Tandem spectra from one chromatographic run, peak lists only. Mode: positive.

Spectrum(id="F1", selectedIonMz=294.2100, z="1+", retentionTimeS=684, msms=[(221.239, 8), (234.215, 9), (238.162, 18), (246.234, 12), (248.270, 8), (258.296, 13), (259.244, 17), (262.225, 12), (276.229, 100), (277.249, 71)])

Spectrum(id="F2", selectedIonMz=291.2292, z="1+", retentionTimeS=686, msms=[(151.072, 10), (207.136, 3), (221.151, 100), (291.228, 27)])

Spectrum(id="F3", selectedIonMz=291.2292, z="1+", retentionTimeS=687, msms=[(207.247, 4), (221.140, 100), (221.763, 5), (235.187, 3), (273.214, 12)])

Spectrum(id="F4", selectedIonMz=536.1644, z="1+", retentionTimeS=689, msms=[(149.044, 62), (167.055, 18), (221.083, 11), (223.063, 9), (225.042, 8), (281.050, 60), (299.061, 100), (344.975, 33), (359.027, 14), (415.035, 19)])

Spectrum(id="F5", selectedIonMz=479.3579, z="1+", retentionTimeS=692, msms=[(139.059, 2), (167.048, 2), (209.103, 2), (308.196, 67), (337.937, 2), (374.243, 42), (392.253, 100), (397.440, 2), (460.718, 2), (479.364, 3)])

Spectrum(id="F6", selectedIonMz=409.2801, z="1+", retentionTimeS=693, msms=[(311.270, 6), (313.289, 3), (335.357, 4), (349.349, 4), (373.295, 3), (377.272, 5), (379.402, 3), (391.345, 30), (392.321, 100), (393.389, 3)])

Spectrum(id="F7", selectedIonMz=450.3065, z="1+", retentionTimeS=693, msms=[(135.880, 2), (184.033, 2), (218.074, 2), (261.747, 2), (295.301, 2), (308.196, 61), (310.278, 2), (374.243, 39), (392.253, 100), (450.310, 12)])

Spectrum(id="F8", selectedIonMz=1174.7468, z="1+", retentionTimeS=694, msms=[(654.399, 59), (868.626, 100), (870.494, 68), (995.337, 81), (1087.763, 76), (1089.619, 73), (1138.578, 86), (1156.779, 77), (1157.647, 52), (1159.142, 95)])

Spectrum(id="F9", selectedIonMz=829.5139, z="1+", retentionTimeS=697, msms=[(227.253, 20), (716.586, 46), (742.698, 79), (744.249, 19), (769.561, 31), (797.563, 28), (799.729, 27), (811.660, 39), (812.576, 61), (821.349, 100)])

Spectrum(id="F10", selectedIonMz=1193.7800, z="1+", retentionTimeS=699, msms=[(859.538, 76), (933.074, 79), (937.170, 67), (1027.401, 100), (1074.837, 46), (1106.618, 66), (1112.060, 45), (1119.709, 47), (1150.210, 60), (1176.290, 95)])

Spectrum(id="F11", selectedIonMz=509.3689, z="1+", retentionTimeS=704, msms=[(118.092, 85), (223.194, 9), (347.332, 8), (377.386, 11), (421.352, 8), (449.372, 28), (451.427, 37), (477.370, 15), (491.370, 86), (492.379, 100)])

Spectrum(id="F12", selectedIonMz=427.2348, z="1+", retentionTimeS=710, msms=[(140.078, 30), (185.110, 22), (269.156, 92), (287.334, 26), (315.208, 49), (341.103, 88), (367.279, 34), (369.370, 22), (409.320, 100), (410.280, 73)])

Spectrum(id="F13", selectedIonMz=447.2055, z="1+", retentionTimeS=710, msms=[(95.025, 5), (147.116, 4), (161.072, 4), (165.031, 52), (241.061, 15), (297.124, 26), (335.080, 3), (353.186, 100), (391.142, 38), (447.204, 73)])

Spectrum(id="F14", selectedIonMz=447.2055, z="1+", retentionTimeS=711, msms=[(297.212, 3), (335.204, 3), (353.269, 58), (387.397, 2), (391.196, 100), (428.417, 3), (429.377, 15), (430.476, 4), (431.166, 15)])

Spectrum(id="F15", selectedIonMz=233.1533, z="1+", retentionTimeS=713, msms=[(123.128, 10), (135.093, 12), (149.153, 25), (175.201, 7), (177.187, 35), (187.162, 10), (191.172, 22), (205.227, 35), (215.148, 100), (215.928, 5)])

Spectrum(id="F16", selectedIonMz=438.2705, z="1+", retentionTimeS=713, msms=[(96.081, 4), (291.195, 4), (298.200, 33), (308.195, 15), (309.199, 32), (338.231, 100), (374.244, 2), (375.246, 26), (392.252, 5), (393.256, 55)])

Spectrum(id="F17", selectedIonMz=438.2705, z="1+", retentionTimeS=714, msms=[(298.254, 6), (338.272, 24), (392.331, 5), (393.310, 38), (421.257, 100), (421.879, 3)])

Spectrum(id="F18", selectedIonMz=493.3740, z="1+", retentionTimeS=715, msms=[(102.104, 65), (374.330, 9), (392.283, 100), (417.370, 13), (433.234, 8), (435.304, 12), (448.396, 9), (475.289, 35), (476.303, 30), (493.377, 26)])

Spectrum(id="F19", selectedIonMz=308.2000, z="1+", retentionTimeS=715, msms=[(102.091, 4), (207.112, 54), (224.139, 33), (225.123, 2), (290.186, 4), (291.170, 2), (308.196, 100)])

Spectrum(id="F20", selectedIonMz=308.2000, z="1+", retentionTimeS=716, msms=[(206.206, 3), (207.154, 100), (224.176, 51), (225.130, 15), (272.174, 4), (290.174, 22), (291.181, 17)])

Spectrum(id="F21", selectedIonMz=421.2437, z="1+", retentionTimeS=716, msms=[(235.118, 5), (236.126, 5), (253.128, 3), (291.193, 52), (320.183, 2), (337.023, 3), (337.185, 4), (375.250, 19), (376.258, 100), (393.085, 4)])

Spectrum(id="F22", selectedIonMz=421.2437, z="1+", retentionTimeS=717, msms=[(319.228, 100), (320.260, 3), (337.208, 18), (375.325, 7), (376.306, 15), (403.329, 3)])

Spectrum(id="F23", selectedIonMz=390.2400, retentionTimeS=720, msms=[(223.135, 4), (306.230, 100), (307.172, 19), (362.304, 6), (372.300, 20)])

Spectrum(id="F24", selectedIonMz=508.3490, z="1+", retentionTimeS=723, msms=[(223.128, 17), (319.217, 2), (396.318, 3), (421.284, 7), (445.380, 2), (448.253, 3), (450.403, 6), (490.501, 25), (491.358, 100), (492.116, 4)])

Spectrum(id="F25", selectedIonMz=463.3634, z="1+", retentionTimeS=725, msms=[(351.227, 19), (375.363, 14), (376.289, 100), (390.283, 24), (405.367, 20), (407.236, 14), (431.340, 18), (445.413, 76), (446.281, 89), (454.736, 14)])

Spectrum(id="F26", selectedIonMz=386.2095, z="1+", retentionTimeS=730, msms=[(233.156, 4), (250.229, 3), (323.346, 4), (326.155, 5), (328.341, 3), (341.286, 3), (350.247, 16), (351.332, 7), (368.310, 35), (369.246, 100)])

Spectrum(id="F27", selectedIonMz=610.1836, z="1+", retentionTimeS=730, msms=[(149.044, 16), (221.083, 24), (239.094, 15), (281.050, 12), (285.009, 27), (299.061, 21), (355.069, 100), (400.984, 11), (415.035, 10), (418.994, 7)])

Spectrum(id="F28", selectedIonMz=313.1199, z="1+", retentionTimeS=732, msms=[(83.038, 21), (175.027, 23), (183.100, 23), (253.167, 40), (257.040, 100), (267.202, 15), (271.174, 33), (277.214, 35), (285.270, 14), (295.212, 88)])

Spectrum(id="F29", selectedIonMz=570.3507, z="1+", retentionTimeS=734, msms=[(123.117, 27), (140.107, 6), (155.130, 4), (159.065, 4), (176.091, 6), (202.107, 8), (216.122, 100), (242.138, 4), (356.230, 88), (570.349, 67)])

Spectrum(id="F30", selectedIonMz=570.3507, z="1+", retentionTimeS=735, msms=[(216.106, 57), (258.231, 4), (298.218, 7), (356.279, 100), (357.331, 9), (438.393, 7), (512.447, 5), (552.570, 7), (553.502, 9), (555.510, 5)])

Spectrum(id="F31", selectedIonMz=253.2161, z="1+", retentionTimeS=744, msms=[(137.035, 4), (179.119, 4), (193.146, 5), (195.125, 6), (197.077, 6), (207.161, 14), (217.139, 22), (221.068, 30), (235.179, 100), (236.109, 4)])

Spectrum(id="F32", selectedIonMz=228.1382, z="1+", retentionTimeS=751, msms=[(111.090, 8), (142.138, 8), (168.147, 9), (169.132, 12), (182.122, 11), (193.236, 54), (211.188, 100), (212.039, 9), (226.244, 9), (228.141, 71)])

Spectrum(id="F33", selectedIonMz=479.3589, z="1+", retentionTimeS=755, msms=[(366.326, 3), (367.342, 18), (391.414, 3), (392.331, 100), (393.217, 2), (419.298, 4), (421.309, 3), (460.510, 2), (461.399, 11), (462.347, 2)])

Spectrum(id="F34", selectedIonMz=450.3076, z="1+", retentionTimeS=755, msms=[(239.106, 14), (306.180, 14), (308.196, 58), (348.227, 43), (366.238, 62), (374.242, 39), (390.237, 8), (392.253, 100), (408.249, 10), (432.280, 13)])

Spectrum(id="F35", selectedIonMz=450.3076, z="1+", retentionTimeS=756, msms=[(348.337, 14), (366.317, 5), (391.296, 5), (392.292, 100), (393.141, 7), (394.069, 7), (408.274, 11), (431.530, 5), (432.329, 48), (433.346, 9)])

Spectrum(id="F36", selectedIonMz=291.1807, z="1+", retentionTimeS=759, msms=[(169.103, 13), (179.005, 21), (193.056, 7), (221.103, 68), (233.173, 8), (235.053, 100), (245.139, 10), (249.181, 7), (263.206, 7), (273.180, 58)])

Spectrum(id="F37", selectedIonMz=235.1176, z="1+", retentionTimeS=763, msms=[(97.126, 14), (135.039, 10), (137.085, 9), (151.055, 16), (165.049, 46), (177.146, 10), (179.055, 30), (193.105, 16), (207.134, 12), (217.159, 100)])

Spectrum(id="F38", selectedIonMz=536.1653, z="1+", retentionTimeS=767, msms=[(149.044, 51), (167.055, 16), (221.083, 10), (223.063, 10), (281.050, 59), (299.061, 100), (341.017, 7), (344.975, 24), (359.027, 15), (415.035, 38)])

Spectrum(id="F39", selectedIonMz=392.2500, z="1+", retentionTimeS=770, msms=[(289.233, 4), (290.230, 3), (306.244, 7), (307.233, 22), (308.240, 23), (374.282, 100), (375.113, 4)])

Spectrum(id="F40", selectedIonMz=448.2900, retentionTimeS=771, msms=[(385.298, 2), (388.162, 3), (389.326, 5), (390.249, 100), (392.306, 3), (393.082, 8), (413.247, 3), (430.366, 18), (431.235, 12), (432.155, 9)])

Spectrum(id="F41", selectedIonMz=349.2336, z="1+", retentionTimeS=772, msms=[(123.103, 6), (149.054, 10), (199.204, 40), (247.171, 7), (289.344, 6), (291.331, 10), (313.258, 9), (317.167, 7), (331.274, 100), (332.274, 12)])

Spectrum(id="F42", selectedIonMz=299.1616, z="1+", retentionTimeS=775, msms=[(169.199, 27), (177.197, 17), (197.156, 26), (199.112, 50), (225.190, 17), (243.298, 14), (253.243, 19), (267.275, 14), (271.307, 20), (281.229, 100)])

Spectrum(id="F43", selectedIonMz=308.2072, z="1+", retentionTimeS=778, msms=[(207.084, 100), (224.130, 33), (225.140, 12), (252.229, 19), (270.730, 6), (272.260, 7), (276.248, 8), (289.296, 8), (290.196, 68), (291.243, 24)])

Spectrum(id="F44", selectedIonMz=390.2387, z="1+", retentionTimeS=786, msms=[(223.142, 4), (306.227, 100), (307.213, 20), (362.305, 4), (372.307, 2)])

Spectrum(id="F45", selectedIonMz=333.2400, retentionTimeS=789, msms=[(255.235, 14), (259.248, 7), (263.166, 11), (273.184, 28), (275.213, 7), (277.124, 11), (287.282, 8), (297.260, 9), (315.199, 100), (316.136, 8)])

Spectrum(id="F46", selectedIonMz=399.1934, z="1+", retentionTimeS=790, msms=[(149.059, 4), (175.015, 5), (227.046, 8), (283.109, 11), (287.067, 43), (343.130, 100)])

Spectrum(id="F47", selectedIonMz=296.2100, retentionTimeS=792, msms=[(222.139, 16), (223.106, 19), (226.157, 2), (236.212, 3), (240.190, 4), (260.166, 4), (261.257, 5), (264.252, 3), (278.195, 56), (279.201, 100)])

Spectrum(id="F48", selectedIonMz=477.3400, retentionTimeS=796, msms=[(365.314, 9), (390.299, 100), (417.345, 3), (419.384, 4), (439.394, 8), (441.457, 3), (445.317, 7), (459.409, 21), (460.348, 12), (468.892, 4)])

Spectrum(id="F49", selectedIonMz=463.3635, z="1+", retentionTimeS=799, msms=[(376.322, 60), (390.353, 12), (403.220, 16), (405.350, 22), (407.339, 12), (418.456, 28), (431.421, 12), (445.411, 100), (446.201, 78), (454.973, 66)])

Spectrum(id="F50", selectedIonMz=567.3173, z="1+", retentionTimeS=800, msms=[(284.165, 4), (429.363, 18), (437.296, 100), (447.299, 4), (465.259, 79), (485.332, 22), (507.443, 3), (549.410, 9), (550.380, 8), (558.363, 3)])

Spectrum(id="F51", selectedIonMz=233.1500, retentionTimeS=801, msms=[(109.111, 13), (135.036, 47), (149.078, 36), (163.105, 40), (177.119, 70), (187.119, 15), (191.120, 39), (205.165, 41), (215.132, 100), (233.151, 35)])

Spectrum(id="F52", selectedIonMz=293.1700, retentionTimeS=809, msms=[(109.059, 55), (127.082, 47), (149.057, 34), (167.101, 10), (233.155, 12), (237.114, 30), (251.183, 9), (257.281, 17), (265.299, 8), (275.257, 100)])

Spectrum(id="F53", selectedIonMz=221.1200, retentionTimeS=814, msms=[(137.059, 1), (149.096, 4), (151.075, 5), (161.096, 1), (165.054, 24), (177.127, 1), (179.106, 17), (193.122, 2), (203.106, 2), (221.117, 100)])

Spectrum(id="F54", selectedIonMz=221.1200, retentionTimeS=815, msms=[(137.135, 3), (149.124, 8), (151.074, 11), (161.135, 5), (163.155, 5), (165.008, 100), (175.167, 6), (179.089, 13), (193.208, 4), (203.099, 48)])

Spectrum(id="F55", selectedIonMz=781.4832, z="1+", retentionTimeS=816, msms=[(467.399, 23), (665.293, 28), (684.696, 30), (708.405, 24), (721.536, 72), (723.702, 39), (737.705, 23), (746.765, 30), (763.621, 100), (764.628, 70)])

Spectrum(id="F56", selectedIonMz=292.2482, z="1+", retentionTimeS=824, msms=[(71.071, 9), (83.045, 8), (113.014, 39), (131.008, 100), (169.139, 18), (170.059, 22), (191.235, 8), (236.101, 9), (274.198, 36), (275.118, 8)])

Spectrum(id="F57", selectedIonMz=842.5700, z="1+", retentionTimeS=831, msms=[(121.064, 19), (133.086, 100), (134.089, 24), (147.080, 16), (177.111, 21), (233.189, 37), (234.192, 27), (277.216, 42), (278.219, 39), (279.222, 16)])

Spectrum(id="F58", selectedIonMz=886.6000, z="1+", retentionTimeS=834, msms=[(121.065, 22), (133.086, 100), (134.089, 20), (147.080, 17), (165.090, 15), (177.112, 20), (233.189, 38), (234.193, 25), (277.216, 46), (278.219, 35)])

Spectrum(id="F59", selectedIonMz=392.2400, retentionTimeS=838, msms=[(306.180, 19), (307.183, 60), (308.186, 85), (309.171, 2), (364.248, 2), (374.242, 3), (392.244, 100)])

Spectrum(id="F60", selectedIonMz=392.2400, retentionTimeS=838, msms=[(224.103, 3), (289.232, 3), (306.190, 30), (307.193, 100), (308.164, 70), (309.132, 10), (363.274, 4), (364.297, 4), (374.268, 18), (392.238, 27)])

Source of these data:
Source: Homo sapiens
MS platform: LTQ Orbitrap Velos
Treatment: mock infection (control)
Material: primary lung fibroblasts
Time: 48 h
Method: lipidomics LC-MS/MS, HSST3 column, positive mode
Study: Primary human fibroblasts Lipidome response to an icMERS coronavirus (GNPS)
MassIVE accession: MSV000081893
